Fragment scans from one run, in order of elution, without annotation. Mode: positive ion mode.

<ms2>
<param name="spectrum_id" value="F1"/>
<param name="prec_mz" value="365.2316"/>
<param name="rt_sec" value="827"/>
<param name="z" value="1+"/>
<mz>238.007 255.123 256.062 273.127 274.158 291.170 292.150 347.172 348.201 349.129</mz>
<relInt>142 373 170 367 254 148 129 688 999 121</relInt>
</ms2>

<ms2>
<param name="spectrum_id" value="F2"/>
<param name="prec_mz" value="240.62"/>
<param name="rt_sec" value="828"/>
<mz>181.062 191.164 195.028 199.211 199.880 213.021 219.021 220.191 222.199 223.003</mz>
<relInt>267 472 999 146 260 183 233 257 836 834</relInt>
</ms2>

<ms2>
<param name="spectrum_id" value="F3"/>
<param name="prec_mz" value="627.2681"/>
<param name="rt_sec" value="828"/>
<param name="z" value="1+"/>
<mz>338.993 365.197 372.194 427.197 489.166 528.063 545.003 594.134 608.293 609.218</mz>
<relInt>497 315 245 315 276 333 291 331 999 783</relInt>
</ms2>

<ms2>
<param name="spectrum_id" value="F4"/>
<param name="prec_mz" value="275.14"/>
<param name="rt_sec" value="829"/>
<mz>181.028 215.094 216.098 217.108 221.002 224.190 229.199 239.290 257.109 258.165</mz>
<relInt>27 178 23 23 63 23 60 54 999 210</relInt>
</ms2>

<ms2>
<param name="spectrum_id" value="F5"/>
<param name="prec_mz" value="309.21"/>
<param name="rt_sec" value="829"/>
<mz>194.958 199.028 220.156 233.049 235.028 252.081 255.070 265.122 273.130 291.082</mz>
<relInt>46 48 90 247 41 37 65 41 177 999</relInt>
</ms2>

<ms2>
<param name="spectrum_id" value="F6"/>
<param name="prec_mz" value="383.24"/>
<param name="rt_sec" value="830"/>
<mz>237.133 255.203 273.211 290.931 307.161 329.227 346.668 347.314 350.931 365.248</mz>
<relInt>160 93 373 65 91 102 102 611 67 999</relInt>
</ms2>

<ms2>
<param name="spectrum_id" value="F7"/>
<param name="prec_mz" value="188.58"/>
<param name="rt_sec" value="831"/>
<mz>145.076 145.978 146.975 147.972 156.142 160.960 167.986 170.039 171.049 173.012</mz>
<relInt>118 112 164 257 81 187 999 392 320 67</relInt>
</ms2>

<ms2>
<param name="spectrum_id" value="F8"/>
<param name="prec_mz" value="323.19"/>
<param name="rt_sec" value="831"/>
<mz>189.053 207.161 235.106 249.016 263.092 267.157 269.195 287.149 305.105</mz>
<relInt>25 40 999 48 22 30 32 269 253</relInt>
</ms2>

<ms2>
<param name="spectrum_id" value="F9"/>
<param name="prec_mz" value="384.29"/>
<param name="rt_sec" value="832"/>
<mz>218.990 261.035 320.880 323.195 331.125 339.104 348.121 349.181 366.134 367.053</mz>
<relInt>30 39 158 29 41 30 95 72 155 999</relInt>
</ms2>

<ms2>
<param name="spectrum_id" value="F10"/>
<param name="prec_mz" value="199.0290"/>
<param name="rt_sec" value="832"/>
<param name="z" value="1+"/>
<mz>80.889 82.922 92.971 94.923 96.936 99.960 107.011 120.957 157.901 181.058</mz>
<relInt>490 999 438 383 864 391 581 596 881 599</relInt>
</ms2>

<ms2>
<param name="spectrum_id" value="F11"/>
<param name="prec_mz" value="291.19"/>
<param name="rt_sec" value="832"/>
<mz>197.149 207.178 211.161 213.059 217.023 231.019 233.095 245.134 255.223 273.128</mz>
<relInt>111 114 71 84 96 127 445 80 149 999</relInt>
</ms2>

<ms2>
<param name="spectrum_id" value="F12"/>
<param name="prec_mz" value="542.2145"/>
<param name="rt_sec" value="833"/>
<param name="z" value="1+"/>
<mz>217.079 292.184 315.305 319.827 395.176 396.133 468.325 484.663 497.044 525.164</mz>
<relInt>83 103 105 89 999 859 218 70 78 238</relInt>
</ms2>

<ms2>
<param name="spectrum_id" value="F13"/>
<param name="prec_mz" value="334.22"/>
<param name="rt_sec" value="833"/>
<mz>144.997 151.074 163.086 171.124 191.136 209.253 263.225 265.197 316.081 316.906</mz>
<relInt>348 497 266 261 454 282 270 999 727 577</relInt>
</ms2>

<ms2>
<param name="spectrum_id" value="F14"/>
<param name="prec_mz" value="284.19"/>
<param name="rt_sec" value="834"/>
<mz>95.100 149.019 212.014 221.104 236.072 239.103 252.238 266.137 267.224 275.085</mz>
<relInt>119 109 138 314 104 999 121 528 327 106</relInt>
</ms2>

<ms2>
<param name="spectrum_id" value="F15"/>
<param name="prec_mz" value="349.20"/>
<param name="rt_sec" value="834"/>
<mz>148.987 166.921 213.074 251.026 257.045 275.204 277.331 307.981 313.133 331.190</mz>
<relInt>173 61 62 71 81 96 77 82 377 999</relInt>
</ms2>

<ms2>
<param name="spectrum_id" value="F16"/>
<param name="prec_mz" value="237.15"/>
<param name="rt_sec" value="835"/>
<mz>135.049 148.989 159.038 161.001 163.110 177.038 181.004 191.085 201.105 219.077</mz>
<relInt>67 77 999 74 101 342 349 86 83 394</relInt>
</ms2>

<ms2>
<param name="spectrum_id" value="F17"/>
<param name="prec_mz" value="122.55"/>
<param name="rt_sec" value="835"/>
<mz>79.989 82.083 93.076 95.117 110.069 116.896</mz>
<relInt>213 70 273 213 999 850</relInt>
</ms2>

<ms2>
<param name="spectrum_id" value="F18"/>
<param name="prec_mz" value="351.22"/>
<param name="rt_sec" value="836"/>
<mz>258.869 273.734 297.279 305.078 315.101 332.390 333.206 334.095 342.094 342.675</mz>
<relInt>67 73 136 80 733 81 999 101 113 72</relInt>
</ms2>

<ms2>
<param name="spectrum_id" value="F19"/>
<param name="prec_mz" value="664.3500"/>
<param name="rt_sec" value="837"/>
<mz>356.960 530.231 552.005 593.650 641.438 642.281 645.878 646.446 647.118 654.782</mz>
<relInt>999 160 142 155 197 228 654 295 156 154</relInt>
</ms2>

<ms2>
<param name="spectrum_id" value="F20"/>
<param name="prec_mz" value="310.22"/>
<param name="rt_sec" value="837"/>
<mz>140.029 141.122 264.195 265.015 267.065 268.298 274.280 289.144 292.131 293.060</mz>
<relInt>116 65 101 140 98 72 84 99 535 999</relInt>
</ms2>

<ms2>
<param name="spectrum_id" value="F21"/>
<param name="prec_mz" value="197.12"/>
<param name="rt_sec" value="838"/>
<mz>94.983 107.001 121.002 133.018 135.020 137.092 161.023 175.972 179.062 187.792</mz>
<relInt>55 29 39 31 425 24 140 52 999 25</relInt>
</ms2>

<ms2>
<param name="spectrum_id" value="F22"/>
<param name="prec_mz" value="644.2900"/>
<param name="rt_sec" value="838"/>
<mz>256.252 273.197 397.298 482.150 545.049 625.775 626.310 626.814 634.826 635.891</mz>
<relInt>518 342 389 326 383 457 966 288 833 999</relInt>
</ms2>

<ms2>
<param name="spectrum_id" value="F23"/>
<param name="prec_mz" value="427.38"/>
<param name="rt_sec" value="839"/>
<mz>129.005 251.069 269.027 279.069 286.992 351.815 389.047 391.222 409.129 410.371</mz>
<relInt>149 59 999 51 344 65 67 311 296 69</relInt>
</ms2>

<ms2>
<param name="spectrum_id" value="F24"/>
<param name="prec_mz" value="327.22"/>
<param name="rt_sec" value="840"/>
<mz>185.103 213.171 227.251 243.178 267.085 273.137 281.258 291.084 308.707 309.252</mz>
<relInt>87 70 87 76 85 338 122 294 87 999</relInt>
</ms2>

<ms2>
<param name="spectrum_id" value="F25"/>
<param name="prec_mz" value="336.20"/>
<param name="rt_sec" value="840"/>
<mz>175.927 204.845 211.031 259.276 261.287 265.165 282.197 290.951 318.148 319.112</mz>
<relInt>165 414 97 87 132 213 100 999 978 316</relInt>
</ms2>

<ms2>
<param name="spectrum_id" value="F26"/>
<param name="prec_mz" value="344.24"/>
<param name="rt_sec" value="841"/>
<mz>239.146 263.005 267.148 281.056 284.203 299.273 308.886 326.253 327.039 328.773</mz>
<relInt>515 258 324 426 423 386 808 999 823 392</relInt>
</ms2>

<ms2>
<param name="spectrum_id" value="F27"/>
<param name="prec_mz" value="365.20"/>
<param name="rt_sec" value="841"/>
<mz>175.181 211.983 230.958 273.093 287.176 291.108 293.034 311.181 329.286 347.171</mz>
<relInt>93 64 69 211 102 68 68 197 383 999</relInt>
</ms2>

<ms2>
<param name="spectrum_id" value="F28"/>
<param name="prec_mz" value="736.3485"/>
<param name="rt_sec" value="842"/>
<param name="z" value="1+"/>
<mz>237.160 377.037 406.413 503.614 523.190 553.796 662.569 675.950 700.083 704.711</mz>
<relInt>247 302 636 416 999 313 791 633 840 318</relInt>
</ms2>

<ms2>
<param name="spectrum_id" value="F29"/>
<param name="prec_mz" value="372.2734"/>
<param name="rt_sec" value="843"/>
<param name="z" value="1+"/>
<mz>258.941 291.068 309.089 319.293 326.918 330.978 353.987 355.085</mz>
<relInt>27 231 999 23 159 20 65 28</relInt>
</ms2>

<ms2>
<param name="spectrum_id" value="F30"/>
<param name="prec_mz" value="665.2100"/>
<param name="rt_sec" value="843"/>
<mz>264.814 297.147 354.679 356.991 427.211 476.504 573.209 629.129 646.650 647.190</mz>
<relInt>125 37 31 999 44 32 45 60 41 299</relInt>
</ms2>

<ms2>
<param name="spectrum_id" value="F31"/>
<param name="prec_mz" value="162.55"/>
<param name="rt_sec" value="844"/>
<mz>117.018 118.894 119.845 120.890 121.904 132.037 134.978 143.997 145.021 150.937</mz>
<relInt>276 557 999 439 833 176 238 191 150 182</relInt>
</ms2>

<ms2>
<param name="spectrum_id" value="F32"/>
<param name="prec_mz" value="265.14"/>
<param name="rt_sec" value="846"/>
<mz>100.038 119.006 191.177 205.177 209.079 219.005 229.113 247.042</mz>
<relInt>43 21 45 21 124 27 104 999</relInt>
</ms2>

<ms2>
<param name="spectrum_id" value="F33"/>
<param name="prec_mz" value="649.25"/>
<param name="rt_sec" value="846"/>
<mz>231.049 331.086 341.224 458.759 459.378 521.075 539.286 557.246 595.984 631.200</mz>
<relInt>147 520 730 320 171 206 363 213 193 999</relInt>
</ms2>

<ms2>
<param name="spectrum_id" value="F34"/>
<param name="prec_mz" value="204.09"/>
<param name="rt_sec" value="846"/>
<mz>157.971 162.040 168.103 176.106 183.045 185.856 187.111 189.093 191.799 195.052</mz>
<relInt>144 304 189 211 999 330 265 104 272 169</relInt>
</ms2>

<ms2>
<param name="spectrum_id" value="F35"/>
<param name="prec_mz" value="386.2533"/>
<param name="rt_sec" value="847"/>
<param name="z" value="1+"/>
<mz>217.013 241.018 297.217 315.217 332.124 333.203 350.310 351.063 368.259 369.121</mz>
<relInt>444 220 315 762 331 999 269 347 938 339</relInt>
</ms2>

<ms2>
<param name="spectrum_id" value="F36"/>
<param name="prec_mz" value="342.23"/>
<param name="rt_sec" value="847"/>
<mz>197.000 209.020 213.059 213.935 271.093 289.120 296.170 306.266 306.928 324.194</mz>
<relInt>234 319 153 261 504 954 169 244 999 658</relInt>
</ms2>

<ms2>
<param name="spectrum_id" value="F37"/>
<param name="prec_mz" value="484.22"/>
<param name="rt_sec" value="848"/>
<mz>198.975 204.983 338.150 411.894 431.107 439.260 448.386 449.164 466.095 476.118</mz>
<relInt>495 381 325 304 300 256 398 349 999 318</relInt>
</ms2>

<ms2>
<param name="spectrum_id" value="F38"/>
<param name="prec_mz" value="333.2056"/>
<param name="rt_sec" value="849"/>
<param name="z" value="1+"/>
<mz>161.025 213.231 217.135 219.033 251.163 269.136 279.164 287.151 297.138 315.135</mz>
<relInt>37 42 37 37 67 59 135 62 438 999</relInt>
</ms2>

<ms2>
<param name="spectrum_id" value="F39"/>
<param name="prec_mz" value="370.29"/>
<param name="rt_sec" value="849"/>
<mz>123.094 154.065 199.086 289.124 308.927 324.953 328.220 329.197 335.009 352.943</mz>
<relInt>999 327 561 133 153 128 197 119 165 189</relInt>
</ms2>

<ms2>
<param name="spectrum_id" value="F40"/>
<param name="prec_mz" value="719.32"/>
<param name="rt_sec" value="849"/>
<mz>283.335 363.318 410.914 567.292 585.251 621.254 628.823 686.907 688.663 701.417</mz>
<relInt>312 454 442 498 908 295 423 689 740 999</relInt>
</ms2>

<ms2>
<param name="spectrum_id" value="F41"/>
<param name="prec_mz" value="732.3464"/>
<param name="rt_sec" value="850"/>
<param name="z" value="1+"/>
<mz>227.002 289.172 307.212 566.736 591.580 634.300 672.231 673.700 697.271 714.303</mz>
<relInt>575 284 173 269 280 454 502 230 999 601</relInt>
</ms2>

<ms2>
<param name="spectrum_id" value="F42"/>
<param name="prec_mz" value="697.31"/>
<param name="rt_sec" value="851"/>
<mz>249.173 281.127 331.202 340.955 421.250 549.089 587.138 605.223 647.496 679.136</mz>
<relInt>188 148 165 101 106 165 129 999 115 114</relInt>
</ms2>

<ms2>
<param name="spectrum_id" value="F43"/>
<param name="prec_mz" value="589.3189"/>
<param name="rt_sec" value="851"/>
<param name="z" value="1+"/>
<mz>247.992 361.219 387.382 405.190 435.115 452.841 543.160 553.476 556.744 571.221</mz>
<relInt>363 287 289 716 291 247 323 783 501 999</relInt>
</ms2>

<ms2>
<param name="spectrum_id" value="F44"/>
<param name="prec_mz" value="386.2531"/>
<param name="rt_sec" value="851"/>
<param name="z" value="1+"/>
<mz>169.127 195.016 251.884 282.273 316.107 334.142 351.250 352.136 369.110 378.086</mz>
<relInt>99 113 159 231 266 315 285 182 999 234</relInt>
</ms2>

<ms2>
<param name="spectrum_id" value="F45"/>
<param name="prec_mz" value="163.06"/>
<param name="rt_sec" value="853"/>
<mz>88.939 90.970 105.023 106.981 116.937 120.953 126.062 135.041 139.846 144.891</mz>
<relInt>90 171 97 999 718 328 89 226 57 344</relInt>
</ms2>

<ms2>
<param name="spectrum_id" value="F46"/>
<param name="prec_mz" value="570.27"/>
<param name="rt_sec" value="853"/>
<mz>354.991 372.942 391.919 494.146 517.144 523.219 535.099 538.163 551.770 552.560</mz>
<relInt>237 332 186 200 322 126 962 129 593 999</relInt>
</ms2>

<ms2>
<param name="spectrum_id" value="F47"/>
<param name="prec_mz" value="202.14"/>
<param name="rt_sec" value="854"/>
<mz>159.061 160.999 174.137 180.876 184.049 184.922 192.831</mz>
<relInt>33 38 34 102 61 999 38</relInt>
</ms2>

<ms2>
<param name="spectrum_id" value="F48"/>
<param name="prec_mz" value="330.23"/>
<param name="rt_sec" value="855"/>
<mz>125.139 225.201 245.080 263.103 270.105 277.207 293.998 294.941 312.254 312.936</mz>
<relInt>889 691 537 798 339 386 160 999 972 273</relInt>
</ms2>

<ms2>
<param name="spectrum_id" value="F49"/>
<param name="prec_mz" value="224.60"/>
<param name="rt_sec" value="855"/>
<mz>164.797 166.949 175.169 177.928 182.966 195.129 197.037 203.988 206.042 207.056</mz>
<relInt>129 59 54 77 214 207 57 999 140 215</relInt>
</ms2>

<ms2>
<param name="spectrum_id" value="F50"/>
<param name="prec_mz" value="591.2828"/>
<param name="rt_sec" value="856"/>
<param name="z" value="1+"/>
<mz>233.073 251.006 307.275 389.070 390.093 407.128 408.244 573.360 574.209 583.022</mz>
<relInt>44 31 30 72 44 772 999 31 114 55</relInt>
</ms2>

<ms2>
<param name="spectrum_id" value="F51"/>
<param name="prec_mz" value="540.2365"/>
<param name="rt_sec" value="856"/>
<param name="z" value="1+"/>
<mz>178.959 233.095 308.087 355.124 375.183 393.177 411.150 447.235 465.027 522.120</mz>
<relInt>52 38 200 33 69 999 173 40 90 48</relInt>
</ms2>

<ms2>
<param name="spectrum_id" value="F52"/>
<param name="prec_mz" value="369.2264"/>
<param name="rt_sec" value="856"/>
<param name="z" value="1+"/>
<mz>191.191 263.229 277.014 315.108 323.082 327.082 333.254 339.404 351.122 352.147</mz>
<relInt>187 221 99 135 276 483 223 122 999 104</relInt>
</ms2>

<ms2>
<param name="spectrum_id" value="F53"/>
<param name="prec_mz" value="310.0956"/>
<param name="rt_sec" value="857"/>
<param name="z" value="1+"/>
<mz>174.142 212.151 220.907 263.885 268.816 274.223 291.295 292.146 293.106 300.718</mz>
<relInt>42 292 48 999 244 58 89 292 135 205</relInt>
</ms2>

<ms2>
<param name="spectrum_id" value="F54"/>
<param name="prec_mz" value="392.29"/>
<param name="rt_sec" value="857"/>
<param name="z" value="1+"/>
<mz>148.951 150.037 166.930 167.881 207.985 260.716 278.965 279.926 374.233 375.233</mz>
<relInt>999 590 159 89 91 48 223 492 236 71</relInt>
</ms2>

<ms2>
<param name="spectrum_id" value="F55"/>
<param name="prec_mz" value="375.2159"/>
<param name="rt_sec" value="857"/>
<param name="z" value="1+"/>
<mz>163.042 223.062 246.986 293.195 310.973 329.000 339.186 343.189 357.150</mz>
<relInt>32 215 21 133 41 24 180 24 999</relInt>
</ms2>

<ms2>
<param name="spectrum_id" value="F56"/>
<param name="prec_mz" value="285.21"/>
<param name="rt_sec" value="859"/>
<mz>109.059 127.084 167.023 204.096 238.764 240.216 248.988 257.163 267.094 275.904</mz>
<relInt>138 864 79 142 169 100 154 147 999 136</relInt>
</ms2>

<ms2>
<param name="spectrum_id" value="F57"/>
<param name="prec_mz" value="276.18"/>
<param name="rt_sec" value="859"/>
<mz>166.889 195.113 212.118 216.197 230.123 230.961 234.813 240.951 258.113 259.038</mz>
<relInt>107 220 140 309 176 75 999 80 447 170</relInt>
</ms2>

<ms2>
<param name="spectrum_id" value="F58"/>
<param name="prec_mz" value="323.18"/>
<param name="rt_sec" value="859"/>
<mz>185.129 213.121 231.053 235.254 249.237 263.168 268.313 287.033 305.094 305.943</mz>
<relInt>194 193 170 402 457 223 167 180 999 179</relInt>
</ms2>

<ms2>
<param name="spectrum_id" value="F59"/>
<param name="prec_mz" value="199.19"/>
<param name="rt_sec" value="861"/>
<mz>83.964 96.914 98.032 108.031 157.032 157.869 171.111 178.021 181.006 186.895</mz>
<relInt>78 76 87 70 126 999 130 431 388 215</relInt>
</ms2>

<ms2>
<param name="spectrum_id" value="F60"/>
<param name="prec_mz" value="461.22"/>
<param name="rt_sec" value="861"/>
<mz>335.131 336.087</mz>
<relInt>999 202</relInt>
</ms2>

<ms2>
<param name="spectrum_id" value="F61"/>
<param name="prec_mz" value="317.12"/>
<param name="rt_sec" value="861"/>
<mz>161.208 173.149 195.040 213.110 227.213 245.133 275.007 281.231 289.072 299.099</mz>
<relInt>86 68 177 79 137 76 75 137 72 999</relInt>
</ms2>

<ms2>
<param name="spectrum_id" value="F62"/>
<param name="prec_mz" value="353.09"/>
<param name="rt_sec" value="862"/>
<mz>195.066 230.954 245.253 262.059 263.062 281.079 299.158 317.118 321.154 334.922</mz>
<relInt>41 74 25 26 58 408 194 303 35 999</relInt>
</ms2>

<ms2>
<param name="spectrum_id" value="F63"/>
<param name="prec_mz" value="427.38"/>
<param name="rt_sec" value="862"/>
<mz>128.996 141.122 269.047 287.056 332.253 381.111 391.137 392.138 409.183 410.067</mz>
<relInt>261 79 999 352 100 73 600 146 266 97</relInt>
</ms2>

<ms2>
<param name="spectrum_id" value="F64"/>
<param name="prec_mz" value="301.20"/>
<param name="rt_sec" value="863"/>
<mz>154.815 220.266 245.178 256.252 258.148 259.949 265.035 282.928 283.735 292.180</mz>
<relInt>113 175 187 205 99 178 579 999 117 99</relInt>
</ms2>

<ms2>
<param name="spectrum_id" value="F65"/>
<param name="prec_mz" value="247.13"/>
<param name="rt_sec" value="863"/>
<mz>144.981 169.007 177.191 183.092 187.203 192.925 201.043 211.094 219.045 229.126</mz>
<relInt>160 247 143 307 144 119 451 399 186 999</relInt>
</ms2>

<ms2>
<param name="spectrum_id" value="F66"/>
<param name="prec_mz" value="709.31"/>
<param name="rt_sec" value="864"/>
<mz>357.111 493.092 577.354 577.989 591.159 617.213 629.539 649.307 657.493 691.127</mz>
<relInt>123 138 168 192 314 999 244 172 118 259</relInt>
</ms2>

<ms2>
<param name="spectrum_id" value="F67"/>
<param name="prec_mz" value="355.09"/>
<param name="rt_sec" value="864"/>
<mz>195.197 233.051 263.188 274.182 281.081 283.166 298.920 301.050 319.010 337.042</mz>
<relInt>83 182 51 50 301 220 100 178 472 999</relInt>
</ms2>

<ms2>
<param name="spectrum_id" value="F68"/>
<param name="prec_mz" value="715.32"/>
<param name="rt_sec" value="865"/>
<mz>289.094 543.423 567.424 579.112 634.161 636.349 641.257 671.321 677.204 697.082</mz>
<relInt>427 446 330 156 431 337 268 634 229 999</relInt>
</ms2>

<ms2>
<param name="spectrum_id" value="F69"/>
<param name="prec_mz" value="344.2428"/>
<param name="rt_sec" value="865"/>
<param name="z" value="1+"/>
<mz>174.889 232.988 237.026 250.856 255.206 273.196 291.133 309.211 326.136 327.182</mz>
<relInt>133 303 261 489 204 582 999 377 406 176</relInt>
</ms2>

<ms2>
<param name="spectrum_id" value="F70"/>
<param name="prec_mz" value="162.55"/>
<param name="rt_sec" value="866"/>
<mz>117.063 119.912 121.048 121.845 132.070 134.960 141.969 145.019 150.854 153.127</mz>
<relInt>283 508 415 999 167 310 176 791 159 249</relInt>
</ms2>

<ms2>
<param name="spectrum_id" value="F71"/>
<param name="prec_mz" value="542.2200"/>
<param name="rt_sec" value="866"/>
<mz>216.958 274.211 310.139 376.997 394.240 395.164 413.151 523.263 524.193 535.826</mz>
<relInt>79 68 116 113 84 999 370 73 196 54</relInt>
</ms2>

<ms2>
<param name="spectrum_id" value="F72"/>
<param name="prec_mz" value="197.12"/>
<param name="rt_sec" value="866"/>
<mz>133.059 135.016 150.914 155.831 161.036 169.115 175.953 179.051 184.821 187.973</mz>
<relInt>44 477 61 38 148 108 327 999 48 53</relInt>
</ms2>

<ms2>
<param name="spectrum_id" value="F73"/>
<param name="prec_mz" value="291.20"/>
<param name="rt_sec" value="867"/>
<mz>117.035 197.121 198.980 202.979 217.101 232.919 237.136 250.097 255.113 273.140</mz>
<relInt>43 59 37 37 57 37 174 36 259 999</relInt>
</ms2>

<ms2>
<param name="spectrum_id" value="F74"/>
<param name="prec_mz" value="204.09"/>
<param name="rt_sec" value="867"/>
<mz>115.951 145.107 158.153 162.036 176.013 183.048 186.048 187.138 191.852 195.008</mz>
<relInt>94 53 69 78 112 999 174 113 383 73</relInt>
</ms2>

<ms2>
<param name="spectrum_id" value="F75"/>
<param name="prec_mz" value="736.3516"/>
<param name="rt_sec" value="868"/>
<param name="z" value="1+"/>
<mz>335.971 365.239 376.261 622.240 644.347 664.744 700.837 718.336 718.982 720.587</mz>
<relInt>721 289 370 298 291 333 999 311 808 354</relInt>
</ms2>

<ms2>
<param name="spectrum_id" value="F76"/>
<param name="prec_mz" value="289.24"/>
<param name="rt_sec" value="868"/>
<mz>145.069 207.059 207.893 233.174 243.243 247.289 247.930 253.254 271.142 279.879</mz>
<relInt>98 87 161 81 273 208 259 246 999 83</relInt>
</ms2>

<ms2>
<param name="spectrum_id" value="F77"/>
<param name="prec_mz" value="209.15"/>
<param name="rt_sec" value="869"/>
<mz>108.961 121.021 123.045 127.119 135.018 152.930 163.166 166.984 181.086 191.044</mz>
<relInt>479 65 134 76 197 199 56 65 83 999</relInt>
</ms2>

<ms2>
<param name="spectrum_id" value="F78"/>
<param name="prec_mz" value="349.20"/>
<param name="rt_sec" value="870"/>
<mz>128.922 274.892 279.161 291.230 295.125 303.143 308.170 312.971 331.218 340.212</mz>
<relInt>56 68 238 73 83 57 80 225 999 79</relInt>
</ms2>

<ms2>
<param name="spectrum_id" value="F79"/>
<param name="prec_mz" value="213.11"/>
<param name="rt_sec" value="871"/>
<mz>87.994 118.984 130.981 149.094 171.903 177.006 185.060 192.151 195.072 195.799</mz>
<relInt>89 96 75 107 186 85 165 145 999 76</relInt>
</ms2>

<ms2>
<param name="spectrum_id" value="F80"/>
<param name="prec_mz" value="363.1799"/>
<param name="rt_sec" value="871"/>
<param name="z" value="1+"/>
<mz>253.120 261.134 267.111 281.152 283.191 291.216 309.274 327.226 344.324 345.167</mz>
<relInt>116 284 129 225 112 117 210 492 154 999</relInt>
</ms2>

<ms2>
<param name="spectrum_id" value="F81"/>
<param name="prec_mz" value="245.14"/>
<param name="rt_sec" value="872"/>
<mz>101.095 110.862 122.993 125.008 128.926 168.982 187.050 200.136 209.087 227.044</mz>
<relInt>34 522 42 52 190 754 999 118 53 731</relInt>
</ms2>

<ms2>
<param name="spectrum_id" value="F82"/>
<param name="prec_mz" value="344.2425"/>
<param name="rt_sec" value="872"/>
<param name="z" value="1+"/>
<mz>210.915 211.976 226.942 264.016 274.127 292.108 308.928 309.966 313.002 327.072</mz>
<relInt>145 174 129 170 644 990 192 999 151 356</relInt>
</ms2>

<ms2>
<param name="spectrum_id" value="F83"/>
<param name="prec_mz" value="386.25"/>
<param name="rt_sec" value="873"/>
<mz>201.151 297.237 308.350 315.274 323.163 333.286 341.287 350.994 368.082 369.142</mz>
<relInt>258 808 256 707 787 999 406 809 999 450</relInt>
</ms2>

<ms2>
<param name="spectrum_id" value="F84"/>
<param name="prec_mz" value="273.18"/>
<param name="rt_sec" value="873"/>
<mz>145.049 159.036 171.091 185.076 199.127 209.047 213.088 227.080 237.196 255.137</mz>
<relInt>193 93 192 83 69 108 154 287 464 999</relInt>
</ms2>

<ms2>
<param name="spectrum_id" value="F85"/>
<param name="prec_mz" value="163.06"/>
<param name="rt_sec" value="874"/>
<mz>88.884 90.998 106.984 116.891 121.025 121.840 134.951 141.888 144.968 150.988</mz>
<relInt>274 85 485 999 165 258 190 710 391 629</relInt>
</ms2>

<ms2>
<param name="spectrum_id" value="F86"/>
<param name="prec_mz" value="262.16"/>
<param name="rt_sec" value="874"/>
<mz>135.029 220.107 221.003 227.148 230.073 234.159 243.974 245.117 250.240</mz>
<relInt>34 64 42 51 37 33 146 999 30</relInt>
</ms2>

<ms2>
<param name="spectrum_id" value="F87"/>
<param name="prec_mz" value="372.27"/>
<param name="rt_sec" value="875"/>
<mz>129.038 147.020 233.115 258.884 260.104 273.190 291.281 337.154 354.256 355.198</mz>
<relInt>290 635 361 389 256 466 617 751 999 313</relInt>
</ms2>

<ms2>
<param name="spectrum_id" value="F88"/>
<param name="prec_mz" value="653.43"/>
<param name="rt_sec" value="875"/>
<mz>309.228 403.020 483.296 507.564 536.841 543.156 557.316 582.125 592.173 635.153</mz>
<relInt>769 362 383 549 267 231 244 201 274 999</relInt>
</ms2>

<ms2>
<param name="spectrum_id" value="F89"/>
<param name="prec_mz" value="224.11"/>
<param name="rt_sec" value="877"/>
<mz>92.868 119.014 164.067 164.970 177.911 182.893 203.168 205.115 206.081 206.945</mz>
<relInt>104 57 90 682 247 999 491 121 847 170</relInt>
</ms2>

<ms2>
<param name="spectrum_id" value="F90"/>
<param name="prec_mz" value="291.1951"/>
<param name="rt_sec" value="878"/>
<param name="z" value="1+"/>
<mz>162.100 162.990 164.066 176.155 219.178 228.105 245.918 256.171 273.147 274.116</mz>
<relInt>43 47 51 41 790 37 43 160 75 999</relInt>
</ms2>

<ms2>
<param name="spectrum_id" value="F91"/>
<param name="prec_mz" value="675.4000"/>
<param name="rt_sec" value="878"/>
<mz>226.071 349.171 365.312 423.211 432.978 537.794 631.333 639.232 647.430 657.044</mz>
<relInt>252 999 580 281 477 277 304 270 282 420</relInt>
</ms2>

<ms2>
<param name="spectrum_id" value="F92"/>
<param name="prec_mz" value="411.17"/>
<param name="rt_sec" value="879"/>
<mz>327.403 348.214 353.085 364.176 365.122 369.205 375.081 392.229 393.093 402.336</mz>
<relInt>211 111 197 339 999 796 248 378 751 111</relInt>
</ms2>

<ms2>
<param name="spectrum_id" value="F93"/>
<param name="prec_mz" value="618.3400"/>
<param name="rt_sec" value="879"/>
<mz>462.219 484.228 484.800 499.336 502.195 546.619 571.848 582.300 599.764 600.376</mz>
<relInt>77 107 54 46 544 63 47 247 102 999</relInt>
</ms2>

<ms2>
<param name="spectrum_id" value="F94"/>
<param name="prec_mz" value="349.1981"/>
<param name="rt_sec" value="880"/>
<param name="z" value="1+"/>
<mz>175.065 180.119 233.111 234.119 251.007 273.100 279.225 314.387 331.231 332.193</mz>
<relInt>170 408 464 156 150 166 445 208 999 826</relInt>
</ms2>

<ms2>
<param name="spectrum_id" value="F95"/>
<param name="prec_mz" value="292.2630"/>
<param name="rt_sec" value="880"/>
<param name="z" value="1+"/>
<mz>219.163 220.174 275.061</mz>
<relInt>364 999 174</relInt>
</ms2>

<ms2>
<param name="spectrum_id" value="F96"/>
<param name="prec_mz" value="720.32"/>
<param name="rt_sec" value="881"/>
<mz>228.089 279.196 307.005 342.119 384.195 402.160 546.090 585.091 610.147 628.210</mz>
<relInt>50 46 56 999 146 884 46 60 840 225</relInt>
</ms2>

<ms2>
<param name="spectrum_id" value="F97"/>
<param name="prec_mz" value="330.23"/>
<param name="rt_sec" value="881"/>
<mz>184.959 245.276 252.849 267.138 277.000 280.284 288.941 294.961 312.136 312.790</mz>
<relInt>636 155 187 535 562 189 218 984 999 168</relInt>
</ms2>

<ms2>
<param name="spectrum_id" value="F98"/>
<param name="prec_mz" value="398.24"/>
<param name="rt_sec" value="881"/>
<mz>134.931 220.165 317.011 335.221 344.331 353.227 362.294 363.083 380.155 381.050</mz>
<relInt>840 999 100 227 52 47 54 150 95 187</relInt>
</ms2>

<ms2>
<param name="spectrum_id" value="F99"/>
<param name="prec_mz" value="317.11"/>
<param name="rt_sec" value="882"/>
<mz>200.808 203.172 227.177 235.174 245.038 253.227 263.036 271.237 281.188 299.205</mz>
<relInt>65 65 154 70 161 125 203 61 258 999</relInt>
</ms2>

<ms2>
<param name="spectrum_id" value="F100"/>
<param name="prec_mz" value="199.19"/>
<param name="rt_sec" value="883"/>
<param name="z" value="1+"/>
<mz>83.049 84.025 97.066 97.955 111.014 126.119 156.978 157.946 181.006 187.068</mz>
<relInt>110 91 121 86 72 57 62 999 333 69</relInt>
</ms2>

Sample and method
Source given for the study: sea water
MS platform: TSQ Vantage (Thermo Scientific)
Sample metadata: method: reverse phase LC, TSQ Vantage SRM, ESI; material: surface seawater; setting: coastal bay, surface water
Project: MetaboLights MTBLS293 - GNPS Metabolites from surface seawater collected in Narragansett Bay
MassIVE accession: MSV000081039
